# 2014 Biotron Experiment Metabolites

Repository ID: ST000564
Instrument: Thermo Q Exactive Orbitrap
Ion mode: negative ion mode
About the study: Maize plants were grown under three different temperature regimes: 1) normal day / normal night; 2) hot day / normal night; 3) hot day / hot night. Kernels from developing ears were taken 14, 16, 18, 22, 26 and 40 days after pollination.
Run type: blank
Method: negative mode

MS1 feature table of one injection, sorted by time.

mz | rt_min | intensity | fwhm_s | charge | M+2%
208.9347 | 6.96 | 2.3e4 | 33 | - | -
102.9332 | 6.96 | 1.7e4 | 5 | - | -
126.0308 | 6.96 | 2.2e4 | 1 | - | -
184.9911 | 6.96 | 1.6e4 | 7 | - | -
111.0086 | 6.97 | 2.2e4 | 7 | - | -
126.0196 | 6.97 | 2.2e4 | 1 | - | -
125.0243 | 6.97 | 1.8e4 | 18 | - | -
324.9075 | 6.97 | 1.6e4 | 6 | - | -
118.9267 | 6.97 | 7.5e4 | 2 | 1 | -
216.9280 | 6.97 | 1.8e4 | 6 | - | -
248.8997 | 6.97 | 1.7e4 | 3 | - | -
155.9775 | 6.97 | 1.6e4 | 4 | - | -
236.9299 | 6.98 | 3.8e4 | 113 | - | -
75.0081 | 6.99 | 8.3e4 | 16 | - | -
427.8582 | 6.99 | 1.9e4 | 6 | - | -
104.9537 | 6.99 | 9.6e4 | 68 | - | -
146.9235 | 7.00 | 1.2e5 | 84 | - | -
110.0245 | 7.00 | 2.1e4 | 7 | - | -
139.0148 | 7.01 | 2.2e4 | 2 | - | -
224.8607 | 7.01 | 1.9e4 | 3 | - | -
310.8570 | 7.01 | 1.7e4 | 2 | - | -
158.8930 | 7.01 | 1.7e4 | 9 | - | -
102.9332 | 7.01 | 1.7e4 | 2 | - | -
141.0306 | 7.02 | 2.7e4 | 14 | - | -
239.9026 | 7.03 | 7.7e4 | 177 | - | -
91.0126 | 7.03 | 3.3e4 | 26 | - | -
116.0253 | 7.03 | 2.0e4 | 2 | - | -
118.9268 | 7.04 | 8.4e4 | 4 | - | -
275.9182 | 7.04 | 6.1e4 | 177 | - | -
220.9655 | 7.04 | 3.6e4 | 13 | - | -
318.8289 | 7.04 | 1.7e4 | 3 | - | -
123.0200 | 7.04 | 2.0e4 | 17 | - | -
112.9725 | 7.05 | 3.0e4 | 8 | - | -
259.9183 | 7.05 | 1.7e4 | 4 | - | -
141.0192 | 7.05 | 1.6e4 | 4 | - | -
145.9306 | 7.05 | 1.5e5 | 30 | - | -
146.9610 | 7.05 | 1.0e5 | 18 | - | -
257.9133 | 7.05 | 5.0e4 | 145 | - | -
247.9231 | 7.05 | 3.4e4 | 132 | - | -
168.9055 | 7.05 | 3.2e4 | 9 | - | -
297.9000 | 7.05 | 2.9e4 | 35 | - | -
198.8942 | 7.05 | 2.9e4 | 9 | - | -
275.8791 | 7.05 | 1.8e4 | 4 | - | -
260.8731 | 7.06 | 3.4e4 | 112 | - | -
335.8909 | 7.06 | 1.7e4 | 5 | - | -
112.9542 | 7.07 | 2.0e4 | 55 | - | -
202.9609 | 7.07 | 1.8e4 | 4 | - | -
420.9061 | 7.07 | 1.7e4 | 2 | - | -
140.9861 | 7.07 | 2.3e4 | 20 | - | -
443.8299 | 7.07 | 1.9e4 | 14 | - | -
266.8476 | 7.08 | 2.0e4 | 6 | - | -
249.9186 | 7.08 | 1.8e4 | 12 | - | -
196.9211 | 7.08 | 1.7e4 | 8 | - | -
227.8942 | 7.09 | 2.4e4 | 34 | - | -
111.0085 | 7.09 | 1.9e4 | 2 | - | -
294.9532 | 7.09 | 1.6e4 | 10 | - | -
98.0243 | 7.09 | 5.8e4 | 187 | - | -
129.0557 | 7.09 | 2.1e4 | 29 | - | -
285.9084 | 7.10 | 1.0e5 | 181 | - | -
118.9267 | 7.11 | 7.7e4 | 3 | - | -
225.8973 | 7.11 | 6.7e4 | 142 | - | -
99.9253 | 7.11 | 2.4e4 | 25 | - | -
433.8721 | 7.11 | 2.0e4 | 6 | - | -
376.9001 | 7.11 | 1.6e4 | 3 | - | -
75.0081 | 7.12 | 7.2e4 | 3 | - | -
124.9834 | 7.12 | 3.4e4 | 71 | - | -
113.0175 | 7.12 | 1.9e4 | 25 | - | -
91.0259 | 7.12 | 2.2e4 | 26 | - | -
123.0087 | 7.13 | 2.1e4 | 2 | - | -
197.9629 | 7.14 | 3.0e4 | 20 | - | -
102.9332 | 7.14 | 1.7e4 | 5 | - | -
111.0085 | 7.14 | 1.7e4 | 3 | - | -
199.8989 | 7.16 | 2.6e4 | 22 | - | -
118.0297 | 7.16 | 1.9e4 | 11 | - | -
102.9332 | 7.16 | 1.7e4 | 3 | - | -
78.9585 | 7.17 | 2.8e4 | 36 | - | -
179.9363 | 7.19 | 1.2e5 | 184 | - | -
75.0080 | 7.19 | 7.7e4 | 5 | - | -
325.9005 | 7.20 | 1.8e4 | 12 | - | -
118.9267 | 7.21 | 8.2e4 | 5 | - | -
111.0086 | 7.21 | 2.6e4 | 9 | - | -
208.9308 | 7.21 | 1.7e4 | 5 | - | -
100.9332 | 7.22 | 9.1e4 | 1 | - | -
180.9235 | 7.22 | 7.1e4 | 133 | - | -
224.9625 | 7.22 | 1.9e4 | 3 | - | -
125.0355 | 7.23 | 1.9e4 | 6 | - | -
130.9836 | 7.23 | 1.7e4 | 5 | - | -
118.9267 | 7.23 | 7.3e4 | 3 | - | -
127.0148 | 7.24 | 8.0e4 | 49 | - | -
199.0067 | 7.24 | 3.4e4 | 26 | - | -
87.9248 | 7.25 | 2.1e4 | 32 | - | -
150.9827 | 7.25 | 1.7e4 | 17 | - | -
116.0253 | 7.25 | 1.6e4 | 5 | - | -
92.0064 | 7.26 | 1.3e5 | 2 | - | -
250.9646 | 7.26 | 1.8e4 | 1 | - | -
139.0035 | 7.26 | 1.7e4 | 21 | - | -
189.8890 | 7.27 | 1.7e4 | 5 | - | -
167.0325 | 7.27 | 1.7e4 | 8 | - | -
226.9273 | 7.29 | 7.9e4 | 371 | - | -
318.8293 | 7.30 | 1.6e4 | 17 | - | -
